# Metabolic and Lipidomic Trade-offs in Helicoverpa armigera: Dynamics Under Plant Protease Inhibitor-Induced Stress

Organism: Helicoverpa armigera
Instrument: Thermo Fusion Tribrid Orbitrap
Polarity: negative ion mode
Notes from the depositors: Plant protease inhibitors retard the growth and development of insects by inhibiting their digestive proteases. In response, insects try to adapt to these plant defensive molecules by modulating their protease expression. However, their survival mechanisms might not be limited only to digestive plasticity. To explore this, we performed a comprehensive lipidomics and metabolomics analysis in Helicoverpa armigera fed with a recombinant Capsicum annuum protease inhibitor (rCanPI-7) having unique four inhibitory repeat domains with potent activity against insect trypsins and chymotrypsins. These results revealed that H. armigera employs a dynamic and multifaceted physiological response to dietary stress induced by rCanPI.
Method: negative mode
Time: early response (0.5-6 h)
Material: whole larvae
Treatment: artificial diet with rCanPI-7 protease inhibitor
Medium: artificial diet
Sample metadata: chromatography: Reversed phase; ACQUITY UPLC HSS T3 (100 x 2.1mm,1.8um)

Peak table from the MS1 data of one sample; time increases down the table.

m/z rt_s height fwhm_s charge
458.1449 511 1.9e4 9 -
603.4396 511 1.8e4 14 -
875.5102 511 1.8e4 13 -
486.8180 511 1.8e4 34 -
377.0856 511 1.8e4 32 -
650.4584 511 1.8e4 7 -
459.1431 511 1.7e4 9 -
409.1925 511 1.7e4 13 -
455.1457 511 1.7e4 9 -
630.4590 511 1.5e4 14 -
460.1454 511 1.2e4 9 -
402.1633 511 1.2e4 7 -
659.4666 511 1.1e4 13 -
553.4474 511 1.0e4 16 -
351.2515 511 1.0e4 13 -
767.5318 511 1.0e4 7 -
926.5226 512 3.6e4 59 -
683.4661 512 3.1e4 34 1
815.5022 512 3.1e4 25 1
1149.4496 512 2.8e4 73 1
341.1088 512 2.6e4 140 -
400.9092 512 2.3e4 82 -
421.3090 512 2.2e4 7 -
743.5106 512 2.2e4 11 1
789.5176 512 2.1e4 23 1
883.4898 512 2.0e4 14 -
470.1976 512 1.8e4 13 -
240.9287 512 1.4e4 104 -
329.1524 512 9.9e3 7 -
555.2137 512 9.9e3 18 -
468.8966 514 3.8e4 47 -
645.4852 514 3.1e4 20 1
834.5507 514 2.9e4 18 1
265.1479 514 2.9e4 18 -
564.4036 514 2.3e4 11 -
829.4877 514 1.6e4 20 1
776.5456 514 1.3e4 20 -
951.4771 514 1.2e4 16 -
536.3723 514 1.2e4 11 -
671.5005 514 1.1e4 20 -
221.1545 514 9.5e3 22 -
458.8886 514 9.5e3 52 -
479.2241 516 6.6e4 14 1
772.5146 516 4.4e4 30 -
447.3479 516 2.9e4 13 -
947.4944 516 2.5e4 77 -
1015.4825 516 1.5e4 47 -
409.2051 516 1.2e4 9 -
390.9012 516 1.1e4 29 -
1029.5922 518 6.7e4 11 1
841.5181 518 4.6e4 30 1
909.5056 518 4.0e4 25 1
1000.6150 518 2.4e4 9 1
864.5976 518 1.6e4 18 1
309.2799 518 1.5e4 18 -
1083.4704 518 1.4e4 29 -
1055.6134 518 1.3e4 7 -
1097.5795 518 1.2e4 13 -
1113.4670 518 1.2e4 22 -
590.9025 518 1.0e4 102 -
1039.6286 518 1.0e4 9 -
860.5662 520 9.0e4 18 1
816.5401 520 4.1e4 25 1
657.4847 520 2.7e4 20 1
977.4925 520 2.6e4 25 1
729.4914 520 1.4e4 23 -
704.4416 520 1.2e4 39 -
905.4345 520 1.1e4 11 -
730.5035 521 5.7e4 18 1
701.4726 521 4.2e4 14 1
1075.5818 521 2.7e4 13 1
611.4293 521 2.5e4 29 1
769.4600 521 2.3e4 14 1
609.4012 521 1.5e4 14 1
831.4877 521 1.5e4 18 1
928.5535 521 1.5e4 16 1
1045.4803 521 1.3e4 34 -
603.4517 521 1.2e4 16 -
927.5275 521 1.1e4 38 -
825.5098 521 1.1e4 22 -
747.4053 521 1.1e4 29 -
1043.5113 521 1.0e4 7 -
493.3896 521 1.0e4 18 -
907.4008 521 9.5e3 11 -
818.5558 523 8.5e4 20 1
809.4882 523 6.6e4 16 1
565.4476 523 4.2e4 82 1
763.4990 523 3.1e4 25 1
991.4777 523 1.6e4 14 1
597.3928 523 1.5e4 13 -
679.4174 523 1.5e4 30 -
1059.4652 523 1.3e4 13 -
886.5431 523 1.3e4 18 -
981.5493 523 1.3e4 22 -
839.4132 523 1.1e4 39 -
607.4218 525 4.0e4 14 1
691.5034 525 3.9e4 18 1
912.5588 525 3.8e4 22 1
777.4174 525 2.5e4 14 1
1048.5334 525 1.5e4 20 -
863.4633 525 1.4e4 16 1
910.5430 527 4.3e4 14 1
727.4883 527 3.6e4 13 -
728.4884 527 3.5e4 23 -
978.5303 527 2.4e4 20 1
795.4758 527 2.0e4 16 1
716.8410 527 1.4e4 25 -
431.3377 527 1.2e4 9 -
960.4798 527 1.1e4 32 -
828.4827 527 9.7e3 16 -
693.4950 529 7.3e4 14 1
555.3621 529 2.6e4 16 -
555.3163 529 2.5e4 18 1
824.5058 529 2.1e4 25 -
725.5001 529 1.4e4 11 -
645.3061 529 1.2e4 13 -
931.4505 529 1.2e4 13 1
555.3039 529 1.2e4 14 -
1028.4681 529 1.1e4 14 -
341.1456 529 1.0e4 213 -
623.3239 530 5.6e4 14 1
751.4881 530 2.8e4 9 1
613.3877 530 2.7e4 16 1
980.5458 530 2.6e4 20 -
713.2931 530 2.5e4 11 -
619.4220 530 2.1e4 16 1
807.4726 530 1.9e4 18 1
691.3112 530 1.7e4 11 1
819.4757 530 1.7e4 11 -
657.8887 530 1.6e4 98 -
804.4828 530 1.6e4 20 -
691.4043 530 1.4e4 11 -
1046.5177 530 1.4e4 18 1
685.4645 530 1.1e4 27 -
1049.5372 530 1.1e4 13 -
638.8247 530 1.1e4 61 -
781.2803 530 1.1e4 16 -
1116.5195 530 9.7e3 14 -
738.5084 532 7.7e4 21 1
792.8602 532 3.5e4 59 -
502.8495 532 1.5e4 91 -
887.4631 532 1.1e4 9 -
741.5195 532 1.0e4 27 -
782.4769 534 5.8e4 13 1
656.4020 534 3.3e4 18 1
870.5296 534 1.5e4 11 -
633.4365 534 1.0e4 23 -
729.3811 534 9.2e3 9 -
707.3990 536 8.2e4 14 1
775.3859 536 1.5e4 13 -
661.3938 536 1.1e4 11 -
683.4392 536 1.0e4 11 -
1025.4534 537 7.2e4 16 1
1093.4408 537 5.7e4 16 1
721.4933 537 5.6e4 14 1
743.4753 537 4.9e4 14 1
1161.4283 537 4.5e4 16 1
811.4628 537 4.5e4 14 1
879.4502 537 3.5e4 16 1
569.4798 537 2.2e4 13 1
780.4825 537 2.2e4 23 1
770.4954 537 1.8e4 20 -
883.4614 537 1.2e4 9 -
703.5043 537 1.1e4 11 -
951.4492 537 1.1e4 11 -
815.4749 537 1.0e4 11 -
767.4871 539 6.8e4 16 1
947.4375 539 2.9e4 14 1
1015.4252 539 2.7e4 16 1
776.5455 539 2.3e4 13 -
495.4056 539 2.2e4 16 -
645.4613 539 1.0e4 13 -
635.4509 541 4.8e4 47 1
571.4369 541 2.9e4 45 -
703.4383 541 2.2e4 45 -
711.5054 541 1.8e4 14 -
598.5045 541 1.0e4 14 -
603.4394 541 9.6e3 22 -
577.4234 541 9.3e3 29 -
729.4540 543 5.5e4 36 1
629.4551 543 2.7e4 20 -
796.5137 543 2.6e4 14 1
733.5141 543 2.6e4 13 1
581.3521 543 2.1e4 25 1
597.5109 543 9.7e3 9 -
826.4654 543 9.6e3 25 -
846.5293 545 6.2e4 14 1
758.4769 545 3.9e4 14 1
341.3060 545 2.9e4 22 -
681.5435 545 2.8e4 25 1
864.5975 545 2.2e4 13 1
379.2686 545 2.0e4 113 -
1083.4125 545 1.8e4 14 -
933.4157 545 1.7e4 29 1
619.3097 545 1.4e4 13 -
545.4213 545 1.2e4 34 -
651.4370 545 1.2e4 30 -
489.4160 545 1.2e4 14 -
355.3218 545 9.6e3 13 -
521.4212 546 5.9e4 18 1
865.4286 546 2.6e4 23 1
520.3773 546 1.7e4 13 -
778.5029 546 1.6e4 14 1
771.4257 546 1.5e4 47 -
517.3900 546 1.3e4 20 -
324.2365 546 1.2e4 11 -
693.5426 546 1.2e4 36 -
609.5214 546 1.1e4 11 -
1069.3912 546 1.1e4 29 -
719.4254 546 1.0e4 20 -
855.4003 546 9.5e3 11 -
646.8565 548 5.5e4 97 -
797.4413 548 4.0e4 22 1
580.8655 548 2.8e4 95 -
609.4852 548 2.5e4 20 1
572.4408 548 1.4e4 48 -
434.8622 548 1.4e4 91 -
850.8186 548 1.3e4 57 -
1001.4038 548 1.3e4 27 -
589.4109 548 1.3e4 11 -
535.4370 548 1.1e4 32 -
579.8725 548 1.1e4 77 -
786.8434 548 1.0e4 57 -
523.4369 550 6.9e4 25 1
627.4036 550 5.2e4 14 1
782.8315 550 2.4e4 61 -
500.8527 550 2.2e4 41 -
705.4197 550 2.2e4 13 -
725.4998 550 2.2e4 13 1
432.3608 550 1.9e4 11 -
648.8529 550 1.8e4 97 -
654.4227 550 1.6e4 9 -
523.0894 550 1.3e4 79 -
461.3637 550 1.1e4 18 -
511.8847 550 1.0e4 27 -
802.4644 552 5.8e4 16 1
589.2974 552 5.4e4 18 1
870.4515 552 4.0e4 13 1
938.4393 552 2.8e4 14 1
791.5303 552 2.2e4 16 1
299.0987 552 1.4e4 154 -
689.4250 552 1.4e4 13 -
772.8023 552 9.6e3 23 -
658.4452 552 9.4e3 7 -
635.5008 554 8.6e4 23 1
647.5007 554 6.8e4 16 1
550.4465 554 6.0e4 13 1
617.4206 554 5.9e4 13 1
512.8782 554 3.3e4 97 -
607.3920 554 3.1e4 13 1
540.4189 554 2.6e4 11 -
731.3982 554 1.6e4 11 -
664.4254 554 1.3e4 14 -
1006.4264 554 1.3e4 14 -
877.5451 554 1.3e4 20 -
703.4884 554 1.2e4 29 -
1001.4528 554 1.0e4 9 -
1074.4142 554 1.0e4 13 -
621.4848 554 9.5e3 16 -
595.8592 554 9.5e3 16 -
757.5222 555 7.3e4 20 -
724.8728 555 6.5e4 97 -
890.5167 555 5.9e4 16 1
714.5155 555 4.6e4 13 -
958.5036 555 3.5e4 16 1
746.4966 555 3.2e4 38 1
1026.4910 555 2.6e4 13 1
432.8651 555 2.0e4 95 -
860.8475 555 1.9e4 59 -
1094.4783 555 1.8e4 13 1
587.4684 555 1.5e4 25 -
526.8556 555 1.3e4 36 -
1162.4658 555 1.2e4 13 -
715.4883 555 9.5e3 14 -
927.5360 555 9.3e3 27 -
569.3518 557 6.1e4 14 1
410.3146 557 1.9e4 31 -
700.5357 557 1.3e4 20 -
907.5345 557 1.2e4 22 -
928.8350 557 9.8e3 23 -
1171.4397 559 1.5e4 7 -
517.2662 559 1.1e4 13 -
459.3269 561 8.3e4 16 1
688.5009 561 7.5e4 23 -
899.4904 561 6.5e4 20 1
741.5526 561 5.2e4 16 1
661.4822 561 4.4e4 20 1
1129.4683 561 3.3e4 20 1
967.4778 561 3.3e4 14 1
785.4884 561 2.4e4 18 1
617.4666 561 2.4e4 14 1
1035.4651 561 2.1e4 18 1
949.5055 561 1.9e4 14 -
1103.4523 561 1.7e4 18 -
495.3036 561 1.3e4 16 -
709.5646 561 1.3e4 32 -
391.3218 561 1.1e4 9 -
883.4522 561 1.0e4 9 -
1017.4930 561 1.0e4 14 -
541.4219 561 9.6e3 11 -
811.5039 563 7.1e4 23 1
409.3111 563 6.1e4 31 -
993.4936 563 5.4e4 20 1
1061.4809 563 4.3e4 20 1
912.5588 563 2.5e4 25 1
980.5457 563 1.7e4 18 1
697.4537 563 1.7e4 14 -
1197.4553 563 1.5e4 16 1
866.4817 563 1.2e4 18 -
809.5396 563 1.1e4 13 -
765.4418 563 1.0e4 9 -
524.4310 563 9.6e3 11 -
925.5044 564 9.2e4 22 1
714.5145 564 4.9e4 13 1
689.4931 564 3.8e4 23 1
659.4659 564 2.3e4 14 -
435.3609 564 1.5e4 20 -
722.4767 564 1.1e4 11 -
915.4775 564 1.0e4 14 -
669.4950 566 6.0e4 14 1
707.4659 566 3.8e4 16 1
411.3843 566 3.1e4 13 1
765.5139 566 2.9e4 23 1
647.4774 566 2.3e4 16 1
701.4998 568 6.3e4 13 1
667.4712 568 5.8e4 16 1
705.5192 568 5.0e4 16 1
611.4448 568 4.9e4 23 1
818.5558 568 4.5e4 22 1
693.4503 568 3.8e4 20 1
581.4788 568 3.0e4 36 1
694.4928 568 2.4e4 25 1
791.4779 568 2.2e4 14 1
445.3899 568 1.9e4 20 -
1051.3806 568 1.6e4 14 -
769.4022 568 1.3e4 20 -
473.3636 568 1.3e4 11 -
779.4315 570 7.5e4 20 1
785.5064 570 7.3e4 13 1
735.5297 570 5.5e4 13 1
847.4182 570 4.1e4 16 1
853.4941 570 4.0e4 14 1
796.5139 570 3.1e4 18 1
989.4691 570 2.5e4 13 -
915.4048 570 2.4e4 14 -
549.2201 570 2.2e4 14 1
983.3929 570 2.2e4 16 1
633.4268 570 2.1e4 20 1
810.5290 570 1.8e4 16 -
696.4611 570 1.5e4 11 -
701.4136 570 1.4e4 20 -
638.4638 570 1.2e4 18 -
819.5033 570 1.2e4 20 -
727.5159 570 1.1e4 7 -
685.4821 572 4.9e4 14 -
712.5011 572 3.0e4 22 1
752.4488 572 2.2e4 9 1
806.4988 572 2.1e4 16 -
775.5471 572 1.5e4 22 -
1057.4561 572 1.5e4 13 -
687.4803 572 1.5e4 18 -
623.5005 572 1.3e4 13 -
575.4953 572 1.3e4 16 -
735.4516 572 1.2e4 18 -
820.4359 572 1.2e4 11 -
659.5009 573 8.9e4 20 -
740.5236 573 8.5e4 20 1
1135.7083 573 4.7e4 9 1
649.5169 573 2.6e4 18 -
756.4830 573 2.1e4 20 1
947.4506 573 1.9e4 13 -
1015.4371 573 1.5e4 13 -
642.5320 573 1.2e4 11 -
644.5346 573 1.2e4 31 -
727.4879 573 1.1e4 22 -
579.4394 575 5.8e4 20 1
837.4904 575 4.4e4 14 1
811.4748 575 3.9e4 14 1
905.4781 575 2.8e4 14 -
879.4625 575 2.7e4 11 1
850.4857 575 2.3e4 16 1
762.5659 575 2.3e4 11 1
552.4629 575 2.0e4 11 -
789.4614 575 1.8e4 16 1
973.4655 575 1.7e4 14 -
692.4744 575 1.6e4 14 -
783.4022 575 1.4e4 13 -
748.5328 575 1.3e4 16 -
733.5743 575 1.2e4 21 -
803.1972 575 1.2e4 11 -
491.2966 575 1.1e4 11 -
1041.4524 575 1.0e4 11 -
647.4271 577 3.3e4 16 1
423.3092 577 2.1e4 18 -
1133.6937 577 2.0e4 11 -
665.4552 577 1.7e4 16 1
715.4146 577 1.6e4 18 1
617.4408 577 1.6e4 22 -
659.4790 577 1.3e4 11 -
908.4888 577 1.2e4 20 -
